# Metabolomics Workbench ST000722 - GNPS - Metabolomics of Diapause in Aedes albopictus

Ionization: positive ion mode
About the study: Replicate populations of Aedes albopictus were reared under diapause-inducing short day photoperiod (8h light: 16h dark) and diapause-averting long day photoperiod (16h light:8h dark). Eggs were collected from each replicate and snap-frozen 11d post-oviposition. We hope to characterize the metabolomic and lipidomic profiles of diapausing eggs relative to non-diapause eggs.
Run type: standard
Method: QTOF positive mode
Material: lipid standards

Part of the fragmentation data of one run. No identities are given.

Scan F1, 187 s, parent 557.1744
374.0982 100
557.1727 83
373.0991 64
358.0679 59
372.1021 47
357.0655 37
356.0702 30
540.1438 17
224.0639 17
225.0618 16
223.0630 16
283.0499 14
282.0502 14
371.1003 14
268.9979 11
284.0481 11
267.9982 10
522.1392 10
269.9979 9
281.0495 8
355.0661 8
226.0601 8
209.0292 7
207.0326 7
267.0007 5
300.0830 5
298.0838 5
208.0325 4
448.1172 4
73.0471 3
299.0804 3
506.1044 2
210.0293 2
343.0146 2
432.0915 2
297.0789 2

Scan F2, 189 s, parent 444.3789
444.3790 100
310.2126 37
59.0629 31
309.2102 10
384.2484 6
282.0469 2
427.3604 2
185.1177 2
100.1121 2
102.1297 2
403.0267 1
88.1148 1
383.2432 1
427.3175 1
363.2902 1
203.1419 1
279.0838 1
329.2784 1
282.0559 1

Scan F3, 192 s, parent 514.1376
403.0336 100
514.1379 38
419.0642 34
135.0617 33
341.0191 29
479.1042 19
324.9867 9
197.0779 9
387.0000 8
497.1044 8
421.0413 4
401.0533 3
359.0299 3
465.0464 2
342.9944 2
329.0139 2
73.0483 2
281.0567 1
413.2538 1
247.1331 1

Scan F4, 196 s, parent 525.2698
465.2483 100
525.2674 42
490.0559 31
401.9838 22
391.2225 8
391.2022 6
391.2415 5
385.9571 3
335.1283 2
508.0723 2
465.2891 2
465.3348 2
405.2230 2
213.0018 2
367.2822 2
147.0698 2
489.0534 1
465.3028 1
400.9738 1

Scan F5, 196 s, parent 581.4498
302.1440 100
303.1449 51
356.0747 35
301.1325 31
301.1488 30
59.0630 22
546.1736 20
355.0789 15
503.1968 8
432.1192 7
173.0908 6
173.0991 6
248.1168 5
303.1210 4
237.1132 4
367.2700 3
88.1136 3
175.1141 2
356.0987 2

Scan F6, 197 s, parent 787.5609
787.5551 100
443.2648 79
727.5349 38
309.2093 16
383.2482 5
653.5148 5
401.2539 4
475.2963 4
635.4619 3
635.4860 2
770.2160 1
769.2332 1
727.2553 1
653.4680 1
635.5123 1
726.1071 1

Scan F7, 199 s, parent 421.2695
421.2666 100
169.0245 65
113.0006 14
143.1110 14
361.1545 10
59.0635 8
404.3076 7
149.0208 5
326.0405 5
298.0171 4
262.9762 4
97.0671 3
171.1411 3
256.9986 3
282.8824 3
261.0492 3
338.9622 2

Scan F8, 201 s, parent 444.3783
444.3778 100
59.0629 46
427.3795 1
341.0145 1
411.0962 1
427.3312 1
310.2122 1
395.3012 1
409.3667 1
363.2853 1
102.1299 1

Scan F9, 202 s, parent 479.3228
88.1130 100
479.3255 79
89.1167 27
59.0627 20
88.0787 3
89.0712 3
447.1231 2
391.2818 1
149.0222 1
444.3400 1

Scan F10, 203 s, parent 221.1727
161.0897 100
203.1099 76
186.0775 48
143.0120 43
165.0898 29
203.1470 26
100.9801 23
82.9969 21
119.0898 20
175.1472 18
98.9825 14
143.0517 11
56.9667 10
101.0127 9
137.0577 9
127.0558 5
118.9484 5

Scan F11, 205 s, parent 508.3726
508.3750 100
88.1134 46
355.0688 25
118.1242 14
431.0916 11
341.0223 11
491.1308 10
415.0356 10
429.0862 9
281.0511 8
117.1046 5
473.1390 4
118.0857 4
267.0013 4
149.0271 4
491.3053 3
490.3141 3
401.1170 3
167.9921 3
491.3350 2
207.0288 2
431.0745 2
387.0119 2
88.0828 1
343.0699 1
326.9613 1
311.2849 1
73.0490 1

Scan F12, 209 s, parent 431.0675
415.0383 100
326.9654 89
343.0083 15
341.0139 6
73.0480 4
413.2387 3
324.9878 3
371.0611 3
352.8965 3
332.8712 3
308.8897 3
73.0535 3
128.9511 3
415.0870 3
342.0089 2
327.0043 2
316.9025 2
306.9443 2
148.0678 2
59.0623 2
88.1189 2
368.9733 2
153.0737 2
293.9750 1
280.8821 1
190.9985 1

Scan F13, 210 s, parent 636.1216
525.0135 100
636.1157 86
541.0441 56
463.0014 56
446.9658 24
384.9545 21
601.0880 18
619.0891 5
197.0763 4
543.0206 4
450.9941 3
481.0053 3
618.1990 3
402.9668 2
464.9788 2
135.0601 2
386.9300 2
576.0460 2
619.4317 2
601.1657 2
147.0429 1
523.3334 1
513.0034 1
575.9613 1
573.9426 1
529.1846 1
513.8555 1
513.9419 1
619.1972 1

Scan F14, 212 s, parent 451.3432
451.3462 100
59.0626 27
173.0789 8
433.0976 7
60.0657 6
392.2846 6
434.3564 3
88.1137 3
345.0098 3
433.0736 3
301.1402 2
149.0250 2
60.0831 2
391.2859 2
432.9354 2
342.0261 1
89.1135 1
286.9705 1
284.0531 1
433.4031 1
416.2470 1
393.2802 1
391.2338 1
391.2729 1
355.2590 1
344.0139 1
326.9611 1
167.1022 1
99.0771 1
388.9299 1
153.0912 1

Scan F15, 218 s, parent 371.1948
129.0541 100
111.0435 35
147.0671 30
259.1877 30
101.0590 20
59.0611 20
241.1765 19
355.0587 9
354.3550 9
268.9816 7
71.0867 7
57.0713 6
241.1886 4
267.0031 4
83.0495 3
311.3124 3
55.0628 2
166.9481 2
336.2908 2
321.2844 2
113.1346 2
186.9232 2
166.9608 2
354.3138 1
88.1107 1
310.8725 1
137.0529 1
266.9726 1
251.9735 1
249.0003 1
241.2018 1
88.1191 1

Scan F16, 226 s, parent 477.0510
477.0509 100
135.0619 26
326.9643 16
388.9756 8
460.2899 4
394.8714 2
123.0422 2
301.1463 2
86.0722 1
59.0639 1
129.0545 1
399.0050 1
380.8983 1
79.0592 1

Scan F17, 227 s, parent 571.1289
477.0539 100
413.2570 68
413.2751 61
326.9695 53
415.0390 45
460.0295 43
301.1367 37
418.0163 31
481.0926 29
135.0596 29
448.9658 25
562.9058 24
465.0342 22
73.0511 16
553.1234 15
451.2925 14
327.9642 12
538.1268 12
511.1543 11
474.8641 11
452.8665 11
448.9194 11
423.2011 10
403.0327 10
400.9895 10
387.0019 10
510.8783 8
508.9246 8
461.9508 7
388.9688 7
293.1747 6
181.0913 6
135.0705 4
510.9692 4

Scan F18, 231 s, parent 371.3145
355.0693 100
267.0017 71
371.3139 37
129.0542 26
259.1920 14
250.9716 14
281.0474 11
73.0474 11
59.0627 10
241.1793 9
111.0430 8
268.9772 6
101.0594 6
147.0656 5
265.0272 5
71.0859 5
149.0431 4
248.9871 4
57.0714 2
355.2177 2
354.3430 2
88.1138 2
356.0654 2
339.0406 2
166.9543 2
281.0323 2
83.0520 1

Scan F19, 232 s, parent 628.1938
355.0692 100
371.1003 97
628.1918 42
445.1192 39
223.0632 38
281.0511 26
341.0172 25
266.9990 23
429.0876 23
297.0819 13
593.1555 12
611.1645 9
207.0322 9
241.0738 5
389.1104 4
73.0483 3
147.0657 2
149.0445 2
577.1218 2
268.9784 2
324.9858 1
265.0190 1
221.0837 1

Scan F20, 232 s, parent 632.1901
632.1895 100
373.0988 56
357.0679 49
375.0963 38
359.0630 31
374.0982 25
358.0690 22
449.1180 17
372.1017 14
225.0605 13
447.1165 12
356.0692 12
597.1503 11
268.9970 11
283.0485 11
343.0176 10
371.0998 10
355.0685 9
223.0632 9
433.0848 9
615.1626 8
448.1202 8
431.0841 6
345.0134 6
224.0638 6
270.9951 4
266.9989 4
299.0818 4
344.0161 4
281.0483 4
282.0521 4
285.0495 4
432.0875 4
269.9982 4
226.0625 3
284.0474 3

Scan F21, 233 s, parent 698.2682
698.2640 100
88.1130 36
458.1465 18
88.0768 13
525.0081 7
457.1467 6
663.1486 5
583.5605 5
400.9936 4
429.0821 3
415.0153 2
283.0376 2
587.0092 2
86.0760 2
215.1278 2
383.1368 2
637.9059 1
384.1251 1

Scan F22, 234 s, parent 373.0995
357.0661 100
373.1016 71
268.9925 41
355.0630 22
266.9975 22
341.0312 17
283.0435 16
270.9703 15
267.9962 9
294.8617 8
252.9595 7
356.0737 7
73.0527 6
73.0453 6
252.9751 6
129.0546 5
354.8882 4
75.0446 3
130.0538 3
356.1003 2
59.0667 2

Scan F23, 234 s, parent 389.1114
372.3229 100
129.0539 53
207.0331 42
260.1892 21
147.0669 20
149.0284 18
130.0570 15
241.1807 15
372.2247 15
223.0636 14
371.3102 14
149.0447 13
111.0445 12
167.0306 11
281.0492 11
259.1918 10
242.1815 10
353.0918 7
148.0628 6
71.0869 3
148.0766 3
101.0623 3

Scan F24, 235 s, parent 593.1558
355.0680 100
267.0034 19
281.0501 17
221.0803 13
221.0901 9
577.1057 7
400.9844 5
371.0965 5
73.0483 4
577.1292 4
415.0305 4
147.0656 4
400.9742 3
207.0272 2
326.9510 2
400.9925 2
384.9654 2
584.9237 1

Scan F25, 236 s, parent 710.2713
710.2696 100
537.0166 42
599.0320 20
100.1125 19
615.0615 18
650.1137 14
135.0623 13
197.0777 6
675.0961 6
525.0116 5
693.1176 4
463.0059 4
587.0347 3
675.1207 2
693.0922 1
83.0864 1
615.0105 1
520.9905 1
598.9755 1
355.0695 1
341.0143 1
649.1505 1
675.2560 1
675.2844 1
428.0481 1
400.9713 1

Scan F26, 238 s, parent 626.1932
429.0858 100
355.0696 84
591.1840 84
341.0166 84
431.0851 62
609.1899 44
281.0474 35
341.0579 25
343.0128 20
161.0957 20
415.0372 19
431.1105 17
519.1274 16
447.1291 13
445.1161 11
357.0535 11
297.0910 10
430.0832 10
147.0800 9
445.1281 8
591.1553 6
563.8529 6
519.0977 5
147.0618 3
235.0793 3

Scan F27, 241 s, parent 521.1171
281.0508 100
223.0638 80
207.0318 41
521.1178 37
299.0616 13
297.0809 12
503.1061 10
430.0902 9
342.0160 5
265.0219 4
326.9644 3
191.0023 3
341.0171 3
504.1099 2
209.0094 2
415.0411 2
147.0653 2
225.0430 2
400.9861 2
248.9855 1
131.0527 1
266.9958 1

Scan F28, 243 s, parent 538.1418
281.0511 100
223.0632 78
521.1179 36
207.0317 33
538.1451 31
297.0824 20
299.0624 15
503.1070 9
415.0349 4
431.0653 3
225.0441 3
326.9669 2
265.0172 2
191.0011 2
209.0121 2

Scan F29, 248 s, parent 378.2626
378.2663 100
100.1138 94
361.3360 9
361.2622 7
361.0906 7
88.1100 7
83.0886 6
149.0221 6
256.9681 6
83.0818 5
325.2347 4
55.0611 3
279.1031 2

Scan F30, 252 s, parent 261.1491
98.9757 100
160.0004 45
140.0006 32
160.0351 27
159.0356 24
141.0434 15
200.0161 12
141.0107 10
199.0004 6
59.0636 3
